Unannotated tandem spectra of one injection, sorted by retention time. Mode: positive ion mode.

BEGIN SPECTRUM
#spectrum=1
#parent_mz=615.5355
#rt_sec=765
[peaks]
89.062 : 40
138.139 : 33
223.131 : 59
239.233 : 35
347.293 : 58
401.034 : 45
462.054 : 35
502.803 : 34
567.868 : 34
600.461 : 48
612.458 : 47
612.517 : 48
613.515 : 144
615.533 : 1000
END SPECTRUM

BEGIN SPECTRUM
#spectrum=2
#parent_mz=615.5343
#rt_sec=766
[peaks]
124.123 : 42
228.165 : 37
233.985 : 49
251.160 : 59
253.221 : 64
292.311 : 39
501.388 : 42
510.930 : 42
534.240 : 48
566.347 : 40
611.191 : 39
613.456 : 40
613.522 : 159
615.533 : 1000
END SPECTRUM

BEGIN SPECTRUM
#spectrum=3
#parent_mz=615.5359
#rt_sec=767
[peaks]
125.101 : 47
191.180 : 42
200.948 : 41
261.971 : 39
429.362 : 37
572.534 : 46
609.865 : 39
612.412 : 45
612.498 : 79
612.585 : 35
613.029 : 41
613.426 : 45
613.525 : 368
615.533 : 1000
END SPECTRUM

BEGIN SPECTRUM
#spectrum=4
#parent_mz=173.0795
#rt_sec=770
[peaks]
130.059 : 259
144.106 : 105
146.098 : 49
173.082 : 1000
END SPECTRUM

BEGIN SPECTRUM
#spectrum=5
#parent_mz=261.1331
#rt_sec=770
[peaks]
80.946 : 94
118.058 : 94
173.132 : 85
189.091 : 138
219.130 : 98
220.868 : 134
236.892 : 98
243.879 : 77
247.088 : 94
256.890 : 134
261.133 : 1000
END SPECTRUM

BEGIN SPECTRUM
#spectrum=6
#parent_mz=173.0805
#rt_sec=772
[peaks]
118.088 : 59
130.063 : 195
133.932 : 62
144.101 : 54
153.009 : 87
173.081 : 1000
END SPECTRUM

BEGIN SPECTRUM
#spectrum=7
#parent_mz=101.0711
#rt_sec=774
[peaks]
100.076 : 385
100.967 : 32
101.071 : 1000
END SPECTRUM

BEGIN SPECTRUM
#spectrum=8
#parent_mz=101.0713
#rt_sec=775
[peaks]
89.002 : 36
94.944 : 37
101.072 : 1000
END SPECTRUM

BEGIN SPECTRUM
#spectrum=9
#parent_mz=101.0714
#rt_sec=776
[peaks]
100.078 : 129
100.113 : 34
101.047 : 50
101.072 : 1000
END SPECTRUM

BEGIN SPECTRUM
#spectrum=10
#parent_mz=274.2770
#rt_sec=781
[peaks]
107.966 : 100
118.040 : 109
147.091 : 57
148.115 : 83
153.076 : 92
178.082 : 122
215.109 : 157
231.114 : 74
274.277 : 1000
END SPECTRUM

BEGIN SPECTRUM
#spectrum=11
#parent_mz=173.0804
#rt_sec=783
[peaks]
130.055 : 57
133.932 : 66
148.997 : 111
163.988 : 98
173.079 : 1000
END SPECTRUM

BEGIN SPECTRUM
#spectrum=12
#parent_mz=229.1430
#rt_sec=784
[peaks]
118.967 : 110
119.977 : 93
144.083 : 105
145.958 : 131
147.951 : 72
149.077 : 80
163.969 : 80
165.099 : 105
181.953 : 89
181.979 : 139
184.893 : 359
190.102 : 105
211.128 : 63
229.143 : 1000
END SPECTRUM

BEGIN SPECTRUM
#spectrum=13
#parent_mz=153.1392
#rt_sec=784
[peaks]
110.067 : 44
111.087 : 60
135.925 : 100
136.085 : 52
153.141 : 1000
END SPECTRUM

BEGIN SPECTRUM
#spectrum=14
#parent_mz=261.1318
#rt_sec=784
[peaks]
102.076 : 94
126.052 : 90
133.107 : 66
147.081 : 82
174.983 : 55
194.016 : 90
203.891 : 102
217.905 : 82
228.879 : 94
239.006 : 62
251.913 : 74
261.133 : 1000
END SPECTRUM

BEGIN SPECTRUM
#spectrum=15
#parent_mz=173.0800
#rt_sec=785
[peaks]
87.041 : 61
120.025 : 107
128.069 : 78
130.062 : 93
159.035 : 51
173.078 : 1000
END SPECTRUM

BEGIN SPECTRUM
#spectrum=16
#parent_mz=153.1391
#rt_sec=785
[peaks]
109.076 : 57
124.089 : 65
125.084 : 74
137.097 : 45
153.141 : 1000
END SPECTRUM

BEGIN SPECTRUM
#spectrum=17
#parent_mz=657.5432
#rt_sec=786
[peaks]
92.066 : 27
101.069 : 25
147.006 : 34
158.971 : 27
266.855 : 24
492.660 : 27
500.104 : 35
507.849 : 24
619.555 : 31
654.423 : 44
654.472 : 40
654.941 : 24
655.528 : 463
657.546 : 1000
END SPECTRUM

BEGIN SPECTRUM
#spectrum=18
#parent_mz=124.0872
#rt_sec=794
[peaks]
82.059 : 12
124.087 : 1000
END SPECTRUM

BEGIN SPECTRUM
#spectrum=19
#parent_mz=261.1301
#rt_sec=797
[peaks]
180.075 : 62
201.069 : 48
202.114 : 48
203.150 : 38
204.066 : 67
210.886 : 62
220.993 : 72
230.885 : 43
239.882 : 36
259.135 : 46
259.264 : 53
261.133 : 1000
END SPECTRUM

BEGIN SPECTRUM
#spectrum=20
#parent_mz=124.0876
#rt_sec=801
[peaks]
123.056 : 33
123.091 : 186
123.914 : 12
123.964 : 22
124.039 : 165
124.087 : 1000
END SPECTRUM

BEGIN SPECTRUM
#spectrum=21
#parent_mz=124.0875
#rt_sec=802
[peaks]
106.880 : 9
124.088 : 1000
END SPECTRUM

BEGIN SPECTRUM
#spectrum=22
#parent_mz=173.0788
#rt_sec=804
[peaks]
87.971 : 67
130.062 : 135
131.064 : 62
133.933 : 45
173.080 : 1000
END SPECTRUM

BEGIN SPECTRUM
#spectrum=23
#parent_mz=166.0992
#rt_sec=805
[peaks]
80.946 : 54
82.947 : 51
107.013 : 59
120.080 : 62
120.979 : 65
124.088 : 269
125.084 : 140
137.106 : 56
148.078 : 65
166.099 : 1000
END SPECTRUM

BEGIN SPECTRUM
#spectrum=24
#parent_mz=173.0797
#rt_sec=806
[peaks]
130.062 : 91
146.072 : 57
173.080 : 1000
END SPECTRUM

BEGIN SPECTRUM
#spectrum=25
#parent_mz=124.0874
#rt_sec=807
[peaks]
107.064 : 15
124.088 : 1000
END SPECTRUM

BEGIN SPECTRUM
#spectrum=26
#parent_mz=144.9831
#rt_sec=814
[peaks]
104.044 : 124
117.981 : 59
121.966 : 1000
123.962 : 59
129.092 : 60
131.965 : 62
144.983 : 791
END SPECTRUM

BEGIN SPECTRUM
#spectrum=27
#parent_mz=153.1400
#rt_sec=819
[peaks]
94.067 : 71
153.140 : 1000
END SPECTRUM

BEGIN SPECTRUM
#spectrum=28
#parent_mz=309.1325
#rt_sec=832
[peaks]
140.069 : 51
140.904 : 51
149.095 : 47
158.968 : 44
165.979 : 47
175.037 : 196
176.030 : 72
176.068 : 54
238.156 : 44
244.053 : 61
250.186 : 100
307.110 : 49
307.264 : 47
309.131 : 1000
END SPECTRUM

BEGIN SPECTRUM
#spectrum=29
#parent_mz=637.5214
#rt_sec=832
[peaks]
90.975 : 75
176.063 : 77
285.235 : 96
298.883 : 66
330.250 : 162
429.293 : 89
482.559 : 77
493.042 : 70
500.917 : 75
605.556 : 68
634.446 : 319
635.505 : 558
635.637 : 75
637.515 : 1000
END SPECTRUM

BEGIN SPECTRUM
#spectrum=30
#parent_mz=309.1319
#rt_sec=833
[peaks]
85.098 : 111
95.086 : 221
135.011 : 164
142.944 : 106
156.992 : 128
169.081 : 146
171.037 : 124
192.033 : 80
229.052 : 93
242.935 : 111
249.077 : 84
307.192 : 97
307.265 : 296
309.130 : 1000
END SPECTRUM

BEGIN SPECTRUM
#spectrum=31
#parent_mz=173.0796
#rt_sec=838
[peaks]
133.916 : 38
154.107 : 55
173.080 : 1000
END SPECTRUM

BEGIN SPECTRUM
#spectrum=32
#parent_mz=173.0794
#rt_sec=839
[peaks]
130.065 : 109
156.999 : 61
157.090 : 59
164.026 : 53
173.080 : 1000
END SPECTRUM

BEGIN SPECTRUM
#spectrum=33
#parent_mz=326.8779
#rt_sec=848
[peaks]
90.975 : 1000
135.003 : 110
147.038 : 125
158.964 : 730
175.033 : 110
190.899 : 120
191.903 : 120
210.148 : 130
222.875 : 105
235.893 : 145
243.883 : 110
261.897 : 210
269.922 : 105
326.877 : 105
END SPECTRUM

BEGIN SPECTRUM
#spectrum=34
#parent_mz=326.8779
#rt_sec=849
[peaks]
90.975 : 1000
132.986 : 127
141.820 : 119
158.964 : 841
190.904 : 163
193.911 : 135
227.138 : 123
239.261 : 123
261.900 : 226
262.891 : 107
263.867 : 103
278.999 : 119
302.921 : 135
325.104 : 111
END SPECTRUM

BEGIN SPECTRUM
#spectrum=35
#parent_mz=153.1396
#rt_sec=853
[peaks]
113.049 : 28
153.139 : 1000
END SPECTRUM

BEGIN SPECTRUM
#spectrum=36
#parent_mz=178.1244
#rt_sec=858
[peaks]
137.108 : 81
178.124 : 1000
END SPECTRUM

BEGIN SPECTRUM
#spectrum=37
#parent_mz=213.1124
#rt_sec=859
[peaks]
130.088 : 179
133.084 : 102
172.089 : 99
195.106 : 102
197.960 : 80
213.116 : 1000
END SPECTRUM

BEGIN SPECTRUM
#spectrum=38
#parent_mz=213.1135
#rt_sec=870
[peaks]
129.050 : 123
130.085 : 153
131.083 : 80
140.902 : 100
146.982 : 88
157.997 : 107
213.115 : 1000
END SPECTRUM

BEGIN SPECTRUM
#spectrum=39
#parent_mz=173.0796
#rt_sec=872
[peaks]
155.064 : 106
158.093 : 87
173.080 : 1000
END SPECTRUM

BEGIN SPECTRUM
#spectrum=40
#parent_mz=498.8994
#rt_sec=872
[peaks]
90.978 : 386
107.975 : 102
158.965 : 455
184.886 : 168
216.927 : 128
226.951 : 1000
252.875 : 148
296.885 : 142
320.869 : 151
362.929 : 233
388.848 : 102
430.906 : 119
495.569 : 119
496.572 : 270
END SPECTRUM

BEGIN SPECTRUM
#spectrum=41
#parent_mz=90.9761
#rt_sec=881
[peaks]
74.939 : 112
84.995 : 148
88.003 : 1000
88.996 : 124
90.979 : 154
END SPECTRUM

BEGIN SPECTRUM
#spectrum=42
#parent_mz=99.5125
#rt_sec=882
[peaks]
78.999 : 65
88.004 : 235
92.948 : 40
92.988 : 63
97.010 : 1000
98.007 : 174
END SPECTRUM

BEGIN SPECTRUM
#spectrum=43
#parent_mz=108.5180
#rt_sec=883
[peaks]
77.999 : 149
86.006 : 224
87.004 : 943
89.003 : 89
95.010 : 49
95.047 : 65
95.121 : 84
96.009 : 1000
96.073 : 57
97.009 : 170
98.013 : 192
105.013 : 214
105.028 : 73
106.016 : 273
END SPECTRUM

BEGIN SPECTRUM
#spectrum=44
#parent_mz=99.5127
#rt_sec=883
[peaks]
74.938 : 36
77.999 : 38
79.998 : 91
87.005 : 153
88.004 : 427
89.003 : 82
96.010 : 182
97.010 : 1000
98.011 : 105
END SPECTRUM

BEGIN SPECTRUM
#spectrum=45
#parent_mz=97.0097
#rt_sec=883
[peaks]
78.997 : 275
85.002 : 220
87.001 : 1000
97.009 : 578
END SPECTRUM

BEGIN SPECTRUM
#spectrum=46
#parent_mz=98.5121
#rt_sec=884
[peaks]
77.998 : 93
86.006 : 30
87.004 : 1000
88.004 : 219
93.002 : 31
95.011 : 34
96.009 : 913
97.009 : 655
END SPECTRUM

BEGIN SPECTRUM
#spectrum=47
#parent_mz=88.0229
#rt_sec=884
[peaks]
76.002 : 392
77.001 : 235
77.983 : 363
78.000 : 1000
86.007 : 980
END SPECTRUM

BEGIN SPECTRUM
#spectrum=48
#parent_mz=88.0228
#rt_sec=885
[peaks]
77.999 : 313
79.019 : 115
81.938 : 156
82.996 : 91
84.004 : 107
85.004 : 148
86.006 : 1000
END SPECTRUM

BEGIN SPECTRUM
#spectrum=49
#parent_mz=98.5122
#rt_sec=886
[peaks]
74.935 : 42
77.999 : 89
86.007 : 87
87.003 : 1000
88.004 : 89
90.947 : 71
95.012 : 111
96.009 : 873
97.010 : 198
END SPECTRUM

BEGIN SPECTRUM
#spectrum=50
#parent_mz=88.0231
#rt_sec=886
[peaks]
77.001 : 321
77.998 : 459
86.007 : 1000
86.026 : 239
END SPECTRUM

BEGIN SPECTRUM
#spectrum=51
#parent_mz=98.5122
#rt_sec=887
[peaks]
77.997 : 85
86.007 : 60
87.004 : 917
88.004 : 40
90.947 : 52
96.010 : 1000
96.041 : 38
97.010 : 93
END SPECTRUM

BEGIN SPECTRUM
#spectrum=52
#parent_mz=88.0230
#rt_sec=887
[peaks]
77.997 : 341
82.997 : 460
86.006 : 1000
END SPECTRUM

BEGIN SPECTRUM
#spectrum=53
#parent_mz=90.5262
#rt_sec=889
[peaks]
79.017 : 43
82.013 : 33
87.004 : 1000
88.004 : 59
88.021 : 169
END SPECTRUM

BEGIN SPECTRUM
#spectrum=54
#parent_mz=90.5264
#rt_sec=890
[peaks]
78.000 : 85
87.004 : 1000
88.024 : 43
END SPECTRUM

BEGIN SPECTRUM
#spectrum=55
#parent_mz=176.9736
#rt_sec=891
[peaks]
97.968 : 99
98.977 : 159
113.964 : 99
119.002 : 92
128.051 : 117
131.003 : 420
135.931 : 124
146.990 : 127
148.087 : 110
149.015 : 1000
165.985 : 92
167.025 : 982
174.091 : 99
176.971 : 198
END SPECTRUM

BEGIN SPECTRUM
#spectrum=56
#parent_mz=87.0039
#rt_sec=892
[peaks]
81.602 : 427
82.512 : 416
84.013 : 1000
END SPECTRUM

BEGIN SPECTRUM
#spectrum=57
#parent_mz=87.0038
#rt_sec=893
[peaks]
75.007 : 218
77.001 : 368
80.013 : 689
82.981 : 149
84.015 : 1000
87.000 : 138
END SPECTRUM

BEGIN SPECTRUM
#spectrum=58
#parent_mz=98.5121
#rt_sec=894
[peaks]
77.998 : 70
86.007 : 48
87.004 : 690
90.948 : 46
95.011 : 41
96.009 : 1000
97.009 : 31
END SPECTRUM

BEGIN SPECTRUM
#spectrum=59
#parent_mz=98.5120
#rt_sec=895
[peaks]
77.997 : 89
86.007 : 35
87.004 : 836
90.946 : 38
95.011 : 142
96.009 : 1000
97.010 : 90
END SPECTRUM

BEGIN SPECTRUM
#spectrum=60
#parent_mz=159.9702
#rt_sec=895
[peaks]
97.968 : 204
113.963 : 550
114.972 : 409
115.978 : 264
116.975 : 130
118.943 : 236
128.951 : 445
131.973 : 632
134.987 : 118
135.944 : 495
141.958 : 562
146.962 : 281
153.955 : 327
159.972 : 1000
END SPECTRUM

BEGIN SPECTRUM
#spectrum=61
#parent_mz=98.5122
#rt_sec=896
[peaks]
77.999 : 78
87.004 : 1000
90.948 : 72
95.011 : 40
96.009 : 967
97.011 : 63
END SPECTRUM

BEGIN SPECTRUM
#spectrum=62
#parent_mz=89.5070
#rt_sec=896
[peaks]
77.998 : 101
86.006 : 97
87.004 : 1000
88.005 : 32
END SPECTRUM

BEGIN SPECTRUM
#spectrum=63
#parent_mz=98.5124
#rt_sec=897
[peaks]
77.998 : 110
86.006 : 138
87.004 : 1000
90.947 : 90
95.012 : 48
96.010 : 569
97.010 : 45
END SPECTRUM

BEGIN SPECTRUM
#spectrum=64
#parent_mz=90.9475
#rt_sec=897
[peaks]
77.999 : 89
81.937 : 43
87.004 : 1000
90.951 : 127
END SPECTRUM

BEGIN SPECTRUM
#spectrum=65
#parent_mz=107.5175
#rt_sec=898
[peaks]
77.999 : 59
86.007 : 148
87.004 : 1000
90.947 : 43
93.020 : 39
95.011 : 62
96.010 : 497
99.012 : 59
99.949 : 70
105.015 : 69
END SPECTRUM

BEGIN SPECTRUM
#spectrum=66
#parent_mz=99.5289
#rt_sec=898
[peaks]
77.998 : 76
86.006 : 34
87.004 : 1000
88.004 : 37
90.948 : 105
95.012 : 43
96.009 : 577
97.011 : 40
END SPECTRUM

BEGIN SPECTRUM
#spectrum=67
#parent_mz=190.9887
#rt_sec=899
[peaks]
90.946 : 160
100.969 : 98
102.949 : 110
116.965 : 191
121.970 : 154
134.975 : 169
143.955 : 92
148.991 : 154
150.970 : 162
162.993 : 88
163.987 : 80
164.987 : 1000
167.950 : 97
174.984 : 88
END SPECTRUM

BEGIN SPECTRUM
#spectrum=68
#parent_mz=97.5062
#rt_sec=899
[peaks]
77.999 : 86
86.006 : 83
87.004 : 1000
88.008 : 47
90.947 : 65
95.015 : 63
END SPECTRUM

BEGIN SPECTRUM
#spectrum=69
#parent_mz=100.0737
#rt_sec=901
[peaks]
77.999 : 89
87.004 : 1000
88.005 : 32
88.024 : 48
90.948 : 117
96.010 : 588
100.077 : 38
END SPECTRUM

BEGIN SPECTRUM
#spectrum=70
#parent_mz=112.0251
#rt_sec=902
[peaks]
77.998 : 41
87.004 : 1000
88.005 : 99
89.002 : 41
90.947 : 388
93.021 : 56
96.010 : 708
97.010 : 205
99.013 : 81
99.948 : 306
100.945 : 103
105.016 : 66
106.015 : 78
109.944 : 32
END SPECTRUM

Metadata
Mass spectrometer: maXis
Run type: blank
Data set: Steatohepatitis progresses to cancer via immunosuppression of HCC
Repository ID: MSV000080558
